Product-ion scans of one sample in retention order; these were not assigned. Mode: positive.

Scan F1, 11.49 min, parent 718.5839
123.0396 (6), 125.0003 (3), 137.0560 (3), 181.0839 (5), 184.0731 (100), 185.0706 (3), 195.0986 (4), 197.0779 (5), 237.1117 (3), 252.2696 (3), 255.1192 (3), 256.2644 (6), 264.2725 (15), 265.2717 (5), 282.2789 (10), 283.2809 (4), 300.2895 (13), 318.3032 (9), 361.2734 (3), 385.1904 (3), 411.2010 (3), 520.5114 (7), 538.5207 (40), 539.5295 (10), 540.5297 (4), 556.5339 (9), 575.5029 (4), 715.5532 (3)

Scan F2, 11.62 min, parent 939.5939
123.0394 (3), 179.0693 (2), 181.0844 (3), 184.0729 (3), 207.1031 (3), 253.1012 (3), 253.1422 (2), 255.1251 (3), 295.1575 (2), 323.1464 (3), 415.1735 (5), 416.1704 (3), 417.1862 (3), 425.2068 (2), 469.2489 (2), 471.2341 (4), 472.2386 (4), 473.2450 (2), 527.2993 (3), 528.3000 (7), 529.2995 (2), 529.4301 (2), 582.2415 (2), 585.3678 (2), 620.2911 (2), 638.3009 (2), 937.5706 (8), 939.5945 (100)

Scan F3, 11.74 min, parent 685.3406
123.0390 (19), 137.0555 (9), 181.0395 (5), 181.0807 (15), 184.0722 (100), 193.0829 (5), 195.0931 (5), 197.0790 (7), 209.0800 (9), 211.0935 (7), 221.1136 (9), 235.1332 (7), 237.1130 (8), 251.1289 (5), 253.1050 (6), 255.1240 (7), 269.1381 (5), 271.1175 (5), 283.1125 (5), 295.1523 (6), 309.1345 (6), 325.1594 (6), 329.1536 (7), 341.1566 (5), 367.1729 (5), 381.1814 (5), 385.1896 (6), 397.1888 (5)

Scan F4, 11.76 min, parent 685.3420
123.0390 (25), 137.0537 (19), 163.0713 (9), 165.0508 (9), 179.0666 (8), 179.1014 (7), 181.0831 (10), 184.0725 (100), 195.0995 (15), 209.0762 (8), 221.1177 (7), 223.0976 (8), 237.1086 (8), 239.1294 (7), 253.1042 (9), 253.1379 (7), 255.1207 (18), 295.1525 (10), 323.1479 (7), 325.1648 (10), 329.1599 (8), 341.1586 (11), 351.1788 (9), 367.1821 (8), 369.1893 (9), 381.1931 (8), 385.1859 (9), 683.5577 (8)

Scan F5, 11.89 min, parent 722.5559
86.0925 (1), 95.0818 (2), 107.0815 (2), 123.0371 (2), 124.9965 (2), 133.0996 (1), 137.0531 (2), 164.0084 (2), 167.1052 (1), 183.0596 (2), 184.0721 (44), 185.0770 (4), 195.1001 (2), 197.0758 (1), 203.1805 (1), 211.0947 (2), 255.1243 (1), 266.2852 (1), 279.2665 (3), 307.1550 (2), 307.1931 (1), 337.2770 (2), 361.2760 (8), 362.2785 (3), 365.1608 (2), 585.5295 (2), 719.5071 (1), 722.5555 (100)

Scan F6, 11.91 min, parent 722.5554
95.0806 (3), 120.9628 (3), 121.0602 (3), 121.0972 (2), 123.0374 (6), 124.9975 (4), 133.0999 (2), 137.0553 (4), 164.0059 (2), 181.0824 (5), 184.0728 (77), 185.0748 (5), 193.0815 (3), 195.1014 (2), 197.0772 (2), 209.0824 (2), 237.1086 (4), 251.1213 (2), 253.1051 (3), 255.1202 (3), 279.2693 (3), 330.2767 (2), 361.2765 (12), 362.2794 (3), 364.2635 (2), 381.1946 (3), 585.5336 (3), 722.5557 (100)

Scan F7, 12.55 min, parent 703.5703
123.0350 (10), 137.0545 (13), 181.0837 (14), 184.0719 (100), 185.0727 (6), 193.0806 (8), 195.0962 (6), 197.0771 (7), 209.0783 (8), 211.0901 (10), 223.0924 (8), 255.1208 (7), 283.1094 (5), 337.2751 (10), 339.2932 (19), 340.2961 (7), 341.1603 (8), 364.2657 (6), 385.1902 (6), 641.5486 (6), 645.3608 (5), 671.3818 (47), 672.3840 (22), 685.4039 (5), 700.5893 (11), 701.4305 (9), 701.5385 (7), 701.5742 (12)

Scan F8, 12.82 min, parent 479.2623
95.0813 (15), 109.0983 (21), 121.0596 (39), 123.0395 (100), 123.0772 (19), 137.0554 (29), 165.0514 (17), 179.1028 (21), 181.0831 (33), 183.0612 (16), 193.0839 (31), 195.0968 (15), 197.0788 (19), 223.0955 (24), 235.1328 (17), 237.1116 (37), 237.1424 (16), 251.1268 (20), 255.1188 (14), 279.1205 (18), 279.1567 (15), 293.1378 (17), 293.1757 (18), 309.1663 (20), 349.1669 (15), 477.2462 (15), 477.3359 (14), 479.2632 (16)

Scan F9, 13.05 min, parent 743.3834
123.0384 (34), 137.0534 (11), 179.0656 (8), 181.0808 (16), 184.0730 (100), 193.0845 (12), 195.0961 (13), 209.0726 (7), 211.0969 (8), 223.0905 (10), 224.0982 (8), 237.1083 (16), 253.1431 (9), 255.1183 (15), 267.1198 (10), 269.1392 (7), 309.1321 (9), 329.1539 (12), 365.1612 (8), 369.1876 (10), 379.1763 (9), 383.1675 (9), 385.1868 (10), 387.2029 (9), 399.2006 (7), 425.2149 (10), 605.5521 (11), 741.6088 (11)

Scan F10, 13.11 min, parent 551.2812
121.0602 (34), 123.0382 (100), 137.0553 (20), 179.0692 (17), 181.0836 (44), 183.0595 (18), 193.0825 (28), 195.1011 (24), 197.0806 (17), 207.0990 (18), 237.1092 (50), 249.1111 (27), 251.0885 (23), 251.1249 (58), 253.1082 (20), 263.1312 (18), 265.1055 (18), 277.1786 (18), 279.1229 (38), 291.1981 (20), 293.1359 (34), 293.1728 (17), 295.1139 (22), 295.1485 (40), 307.1501 (19), 307.2260 (17), 325.1639 (24), 549.3154 (18)

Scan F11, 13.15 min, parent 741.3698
121.0587 (8), 123.0385 (36), 137.0563 (29), 179.0671 (8), 181.0844 (17), 184.0726 (100), 193.0846 (10), 195.0984 (14), 197.0746 (8), 209.0784 (18), 221.1140 (9), 223.0955 (9), 235.1277 (10), 251.1244 (9), 255.1204 (14), 267.1187 (11), 279.1532 (9), 325.1246 (10), 325.1609 (14), 341.1571 (13), 351.1796 (14), 361.2706 (10), 363.1725 (9), 367.1716 (10), 369.1943 (12), 381.1919 (12), 385.1844 (8), 387.1990 (10)

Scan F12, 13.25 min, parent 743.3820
123.0391 (31), 137.0541 (18), 165.0514 (13), 181.0839 (21), 183.0629 (12), 184.0718 (100), 193.0845 (15), 195.1001 (17), 197.0742 (9), 209.0793 (13), 221.1134 (13), 237.1112 (21), 239.0889 (9), 253.1413 (15), 255.1203 (18), 267.1186 (13), 313.1631 (18), 325.1622 (9), 353.1622 (11), 367.1776 (12), 369.1821 (10), 381.1906 (9), 383.2092 (16), 385.1849 (13), 387.2020 (14), 399.2054 (14), 605.5571 (12), 741.6377 (9)

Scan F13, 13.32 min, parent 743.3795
123.0381 (28), 137.0549 (18), 179.0704 (8), 181.0843 (14), 184.0725 (100), 193.0842 (13), 195.1014 (11), 207.0979 (9), 209.0800 (10), 223.0948 (12), 237.1068 (10), 239.0908 (10), 251.1231 (9), 253.1046 (13), 253.1400 (9), 255.1221 (20), 265.1000 (10), 281.1397 (11), 323.1445 (13), 325.1672 (10), 329.1579 (9), 367.1756 (8), 383.1992 (8), 385.1834 (8), 423.1999 (11), 427.2230 (10), 605.5515 (18), 741.6274 (10)

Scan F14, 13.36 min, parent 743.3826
123.0382 (38), 137.0562 (17), 164.0806 (10), 181.0827 (19), 183.0602 (10), 184.0724 (100), 193.0836 (12), 195.1012 (19), 197.0759 (21), 207.0928 (8), 209.0797 (15), 211.0966 (12), 223.0876 (12), 235.1312 (8), 237.1083 (14), 251.1245 (10), 253.1061 (11), 255.1218 (19), 267.1186 (9), 293.1376 (10), 295.1491 (10), 323.1445 (8), 329.1589 (9), 341.1614 (9), 381.1866 (11), 387.2005 (13), 439.2319 (9), 605.5478 (12)

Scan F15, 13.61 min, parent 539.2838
121.0583 (11), 123.0384 (41), 137.0563 (19), 163.0710 (11), 181.0829 (20), 193.0853 (13), 195.0980 (11), 197.0777 (14), 221.1165 (13), 223.0963 (12), 235.1339 (13), 237.1098 (28), 237.1483 (8), 251.1247 (10), 255.1208 (10), 267.1242 (9), 279.1184 (15), 281.2952 (10), 282.2805 (100), 283.2824 (37), 293.1363 (9), 293.1714 (9), 295.1169 (10), 295.1548 (17), 299.3051 (24), 329.1575 (8), 335.1870 (12), 537.2708 (9)

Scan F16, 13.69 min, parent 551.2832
123.0388 (100), 137.0543 (74), 177.0884 (25), 181.0828 (48), 193.0801 (49), 195.1005 (36), 205.0807 (28), 209.0775 (65), 211.0937 (24), 221.1139 (29), 223.0902 (45), 235.0974 (36), 235.1301 (38), 237.1099 (23), 239.1296 (23), 249.1142 (29), 251.0865 (36), 253.1113 (36), 263.1231 (33), 279.1199 (30), 281.1031 (32), 295.1162 (41), 307.1514 (69), 309.1337 (54), 309.1667 (47), 313.1606 (26), 333.2066 (25), 549.3696 (31)

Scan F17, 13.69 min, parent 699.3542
123.0393 (15), 137.0549 (9), 179.1032 (5), 181.0827 (11), 183.0626 (5), 184.0729 (100), 193.0844 (6), 197.0748 (8), 209.0773 (8), 211.0989 (5), 221.1141 (5), 223.0977 (5), 237.1091 (9), 251.1262 (4), 253.1081 (5), 255.1218 (12), 267.1206 (8), 313.1671 (4), 323.1488 (4), 329.1522 (4), 339.1447 (4), 341.1558 (5), 353.1581 (6), 381.1887 (5), 387.1998 (4), 395.2061 (5), 397.1876 (5), 697.6144 (5)

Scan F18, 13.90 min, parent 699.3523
123.0397 (14), 124.9984 (4), 177.0895 (6), 181.0842 (13), 183.0624 (5), 184.0723 (100), 185.0729 (4), 195.0963 (6), 197.0764 (6), 209.0770 (6), 223.0927 (6), 237.1094 (9), 239.0868 (4), 253.1050 (5), 255.1211 (12), 279.1250 (5), 283.1182 (5), 293.1379 (4), 311.1480 (6), 325.1660 (9), 329.1603 (8), 339.2968 (6), 341.1595 (7), 353.1877 (5), 369.1933 (6), 379.2088 (5), 383.1677 (4), 697.6082 (7)

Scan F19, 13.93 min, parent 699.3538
123.0395 (19), 124.9974 (5), 137.0549 (17), 177.0866 (5), 181.0822 (12), 183.0626 (6), 184.0719 (100), 185.0746 (5), 195.0972 (7), 197.0778 (11), 209.0761 (13), 223.0997 (6), 235.1313 (6), 237.1094 (6), 251.1246 (5), 255.1181 (12), 267.1238 (4), 279.1234 (8), 293.1342 (4), 295.1512 (9), 311.1490 (5), 313.1646 (10), 329.1485 (6), 341.1625 (5), 349.1647 (5), 369.1908 (5), 383.2087 (5), 697.6141 (8)

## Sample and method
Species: Homo sapiens
Mass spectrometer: maXis
Sample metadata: extract: ethyl acetate and methanol; material: sputum; clinical group: cystic fibrosis; method: Bruker maXis Impact II, C18 reversed-phase LC-MS/MS
Study: Longitudinal CF Sputum Samples
Keywords: Cystic Fibrosis
